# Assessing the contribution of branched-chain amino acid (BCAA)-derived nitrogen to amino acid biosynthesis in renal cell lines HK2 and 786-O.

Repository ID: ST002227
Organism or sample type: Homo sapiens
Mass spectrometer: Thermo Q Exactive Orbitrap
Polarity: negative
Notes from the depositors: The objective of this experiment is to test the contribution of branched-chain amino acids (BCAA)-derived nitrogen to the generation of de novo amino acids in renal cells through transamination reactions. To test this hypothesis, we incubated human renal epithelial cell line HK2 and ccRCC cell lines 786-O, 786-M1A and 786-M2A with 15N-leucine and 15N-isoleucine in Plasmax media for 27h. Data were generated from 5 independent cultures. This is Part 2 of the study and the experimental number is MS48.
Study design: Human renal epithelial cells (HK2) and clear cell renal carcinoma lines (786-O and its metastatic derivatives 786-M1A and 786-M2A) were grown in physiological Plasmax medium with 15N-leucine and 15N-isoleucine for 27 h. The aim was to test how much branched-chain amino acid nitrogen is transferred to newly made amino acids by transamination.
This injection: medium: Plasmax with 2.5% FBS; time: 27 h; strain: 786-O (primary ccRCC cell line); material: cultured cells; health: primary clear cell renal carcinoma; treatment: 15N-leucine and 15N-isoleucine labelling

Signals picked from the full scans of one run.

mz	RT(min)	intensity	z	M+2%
93.034	16.65	1.9e6	-	-
87.045	16.65	9.9e5	-	-
116.928	16.87	2.1e6	-	-
100.985	16.93	3.6e6	-	-
94.980	16.95	5.7e6	-	-
105.936	16.97	8.3e5	-	-
100.985	17.03	3.9e6	-	-
90.971	17.08	3.1e6	-	-
94.980	17.14	5.4e6	1	-
100.985	17.16	4.5e6	-	-
162.959	17.23	8.5e5	-	-
94.993	17.25	8.1e5	-	-
80.011	17.29	1.1e6	-	-
91.022	17.31	1.2e6	-	-
101.060	17.31	1.2e6	-	-
156.942	17.34	2.0e6	-	-
96.988	17.36	1.0e6	-	-
115.076	17.38	1.3e6	-	-
105.936	17.38	9.4e5	-	-
222.914	17.40	1.4e6	-	-
262.906	17.40	1.0e6	-	-
166.957	17.48	3.3e7	-	-
124.001	17.48	1.1e6	-	-
328.878	17.48	1.0e6	-	-
168.972	17.48	8.4e5	-	-
96.988	17.50	3.4e6	-	-
190.954	17.50	2.6e6	-	-
632.790	17.50	2.3e6	-	-
296.918	17.50	1.9e6	-	-
270.942	17.50	1.7e6	-	-
440.885	17.50	1.3e6	-	-
347.885	17.53	2.4e7	1	-
367.881	17.53	2.1e7	1	-
312.913	17.53	2.0e7	1	3
559.813	17.53	4.1e6	1	-
94.980	17.53	3.6e6	-	-
665.777	17.53	3.4e6	1	-
685.772	17.53	2.2e6	1	-
362.890	17.53	1.9e6	-	-
453.849	17.53	1.8e6	1	-
402.883	17.53	1.3e6	-	-
738.755	17.53	1.2e6	-	-
228.931	17.55	1.3e8	1	2
162.959	17.55	1.2e8	1	1
400.867	17.55	9.4e7	1	2
334.895	17.55	8.3e7	1	2
294.902	17.55	6.5e7	1	2
100.985	17.55	6.4e7	1	1
188.939	17.55	5.6e7	1	2
122.967	17.55	3.9e7	-	-
184.967	17.55	3.8e7	-	-
166.957	17.55	3.6e7	1	-
440.859	17.55	2.9e7	1	3
268.923	17.55	2.8e7	1	2
206.949	17.55	2.4e7	1	2
506.830	17.55	2.1e7	1	3
612.795	17.55	2.0e7	1	3
144.975	17.55	1.8e7	1	-
140.978	17.55	1.7e7	1	-
272.921	17.55	1.2e7	1	-
546.823	17.55	1.0e7	1	5
484.849	17.55	7.3e6	1	4
718.759	17.55	5.7e6	1	2
171.960	17.55	4.4e6	-	-
277.924	17.55	3.6e6	1	-
202.952	17.55	3.6e6	-	-
652.787	17.55	2.7e6	1	53
343.895	17.55	2.7e6	-	-
246.941	17.55	2.4e6	-	-
314.899	17.55	2.2e6	-	-
401.368	17.55	2.1e6	-	-
204.970	17.55	2.0e6	-	-
590.813	17.55	1.8e6	-	-
368.383	17.55	1.7e6	2	-
579.808	17.55	1.6e6	-	-
376.905	17.55	1.4e6	-	-
145.983	17.55	1.2e6	-	-
416.898	17.55	1.1e6	-	-
468.854	17.55	9.9e5	-	-
237.931	17.55	9.8e5	-	-
449.859	17.55	9.5e5	-	-
150.962	17.55	8.0e5	-	-
80.011	17.57	5.7e6	-	-
256.926	17.57	2.6e6	-	-
356.903	17.57	2.2e6	-	-
348.387	17.57	2.1e6	2	-
310.934	17.57	1.5e6	-	-
389.876	17.57	1.1e6	-	-
182.988	17.57	9.4e5	-	-
250.939	17.57	9.2e5	-	-
378.885	17.59	2.9e6	-	-
116.959	17.59	2.2e6	-	-
673.764	17.59	8.3e5	-	-
185.971	17.61	9.9e5	-	-
408.854	17.63	4.6e6	1	-
375.868	17.63	3.4e6	1	-
734.733	17.63	1.6e6	1	6
620.782	17.63	1.2e6	-	-
522.804	17.65	5.1e6	1	9
355.872	17.65	4.2e6	1	-
628.769	17.65	3.9e6	1	8
562.797	17.65	3.0e6	1	11
383.855	17.65	8.4e5	-	-
668.761	17.65	8.2e5	-	-
416.841	17.68	1.6e7	1	6
456.833	17.68	6.6e6	1	8
500.823	17.68	2.1e6	-	-
363.859	17.68	1.3e6	1	-
310.877	17.70	2.0e7	1	7
350.869	17.70	1.6e7	1	6
95.985	17.70	1.8e6	-	-
644.743	17.70	1.3e6	-	-
578.771	17.70	1.2e6	-	-
394.860	17.70	1.1e6	-	-
372.877	17.70	8.5e5	-	-
244.905	17.72	2.6e7	1	7
288.895	17.72	3.4e6	-	-
538.778	17.72	2.1e6	1	17
222.923	17.72	1.4e6	-	-
328.887	17.72	1.2e6	-	-
284.897	17.72	1.0e6	-	-
424.828	17.72	8.0e5	1	-
204.912	17.74	2.5e7	1	7
432.814	17.74	4.8e6	1	15
472.807	17.74	2.0e6	1	17
304.868	17.74	1.5e6	-	-
516.797	17.74	1.3e6	-	-
178.933	17.76	1.2e7	1	6
326.850	17.76	6.0e6	1	15
366.843	17.76	4.6e6	1	15
182.930	17.78	9.0e6	1	6
260.879	17.78	6.2e6	1	13
138.941	17.78	5.9e6	-	-
200.941	17.78	4.7e6	1	9
156.951	17.78	1.5e6	-	-
448.788	17.78	1.4e6	-	-
342.824	17.78	1.0e6	-	-
382.817	17.78	1.0e6	-	-
116.959	17.81	1.2e7	1	8
220.886	17.81	6.8e6	1	13
160.949	17.81	5.6e6	1	-
139.975	17.81	4.1e6	-	-
95.985	17.81	2.9e6	-	-
198.904	17.83	1.1e6	-	-
87.045	17.83	1.0e6	-	-
80.011	17.85	2.7e6	-	-
115.076	17.89	1.3e6	-	-
100.985	17.91	2.4e7	-	-
80.012	17.94	1.5e6	-	-
87.045	17.94	8.7e5	-	-
87.045	18.00	1.0e6	-	-
87.045	18.11	9.5e5	-	-
90.971	18.17	2.7e6	-	-
94.993	18.23	1.1e6	-	-
156.942	18.34	1.5e6	-	-
94.980	18.36	4.5e6	-	-
93.034	18.36	1.9e6	-	-
91.022	18.38	1.3e6	-	-
101.060	18.38	1.1e6	-	-
94.993	18.42	1.2e6	-	-
94.980	18.45	4.7e6	-	-
100.985	18.49	9.2e6	-	-
96.969	18.55	1.1e6	-	-
94.993	18.68	1.3e6	-	-
156.942	18.70	1.2e6	1	1
162.959	18.73	1.5e6	-	-
94.980	18.75	4.9e6	-	-
157.123	18.75	8.6e5	-	-
101.060	18.79	1.2e6	-	-
87.045	18.83	9.5e5	-	-
94.993	18.94	1.4e6	-	-
156.942	19.01	9.6e5	-	-
94.993	19.14	1.5e6	-	-
87.045	19.14	9.1e5	-	-
157.123	19.20	8.7e5	-	-
90.971	19.24	3.7e6	-	-
100.985	19.27	3.7e6	-	-
94.993	19.29	1.5e6	-	-
91.022	19.29	1.2e6	-	-
100.985	19.35	3.5e6	-	-
156.942	19.35	8.3e5	-	-
94.993	19.38	1.6e6	-	-
87.045	19.38	9.0e5	-	-
90.971	19.40	3.8e6	-	-
157.123	19.44	8.2e5	-	-
194.905	19.50	4.9e6	-	-
100.985	19.50	4.6e6	-	-
116.928	19.50	3.4e6	-	-
101.060	19.50	1.2e6	-	-
96.969	19.53	1.0e6	-	-
172.957	19.61	1.1e6	-	-
157.123	19.63	8.5e5	-	-
100.985	19.68	3.1e6	-	-
94.993	19.70	1.7e6	-	-
91.022	19.70	1.2e6	-	-
87.045	19.78	9.3e5	-	-
94.993	19.81	1.7e6	-	-
96.969	19.87	9.6e5	-	-
100.985	19.94	3.2e6	-	-
94.993	20.00	1.8e6	-	-
157.123	20.02	8.0e5	-	-
94.980	20.07	4.7e6	-	-
90.971	20.07	3.8e6	-	-
100.985	20.13	2.9e6	-	-
157.123	20.13	8.5e5	-	-
94.993	20.20	1.9e6	-	-
90.971	20.22	3.9e6	-	-
90.971	20.32	3.9e6	-	-
156.942	20.32	8.6e5	-	-
94.980	20.35	4.7e6	-	-
100.985	20.35	2.8e6	-	-
157.123	20.35	8.4e5	-	-
101.060	20.37	1.1e6	-	-
101.060	20.43	1.1e6	-	-
94.993	20.48	2.1e6	-	-
91.022	20.48	1.2e6	-	-
94.993	20.61	2.1e6	-	-
96.969	20.61	9.2e5	-	-
94.980	20.67	4.4e6	1	-
93.034	20.72	1.7e6	-	-
157.123	20.72	8.3e5	-	-
94.980	20.74	4.7e6	1	-
94.980	20.78	4.4e6	-	-
90.971	20.78	4.0e6	-	-
116.928	20.81	3.0e6	-	-
100.985	20.81	3.0e6	-	-
94.993	20.81	2.1e6	-	-
156.942	20.81	8.4e5	-	-
91.022	20.89	1.2e6	-	-
100.985	20.96	2.7e6	-	-
90.971	21.02	3.5e6	-	-
116.928	21.06	1.4e6	-	-
94.993	21.08	1.7e6	-	-
100.985	21.11	2.5e6	-	-
94.980	21.15	4.8e6	-	-
157.123	21.19	8.3e5	-	-
91.022	21.21	1.2e6	-	-
146.965	21.21	8.1e5	-	-
94.980	21.32	4.7e6	-	-
87.045	21.36	9.3e5	-	-
146.965	21.47	1.1e6	-	-
90.971	21.49	1.8e6	-	-
94.980	21.52	4.1e6	-	-
157.123	21.52	8.4e5	-	-
94.993	21.56	1.0e6	-	-
105.936	21.60	1.3e6	-	-
146.965	21.63	1.2e6	-	-
87.045	21.65	9.3e5	-	-
93.034	21.82	1.9e6	-	-
105.936	21.84	1.3e6	-	-
146.965	21.97	9.7e5	-	-
105.936	22.02	1.2e6	-	-
91.022	22.06	1.2e6	-	-
146.965	22.21	8.8e5	-	-
91.022	22.23	1.1e6	-	-
105.936	22.28	1.2e6	-	-
105.936	22.45	1.3e6	-	-
157.123	22.53	8.5e5	-	-
93.034	22.62	1.9e6	-	-
105.936	22.71	1.3e6	-	-
93.034	22.73	2.0e6	-	-
94.980	22.75	4.1e6	-	-
157.123	22.77	8.9e5	-	-
94.980	22.86	4.1e6	-	-
146.965	22.88	8.5e5	-	-
94.980	23.05	4.1e6	-	-
105.936	23.39	1.3e6	-	-
157.123	23.42	8.8e5	-	-
94.980	23.48	4.1e6	-	-
105.936	23.50	1.2e6	-	-
143.107	23.50	9.4e5	-	-
100.985	23.67	1.8e6	-	-
157.123	24.32	9.4e5	-	-
100.985	24.47	1.6e6	-	-
157.123	24.67	8.9e5	-	-
94.980	24.80	3.9e6	-	-
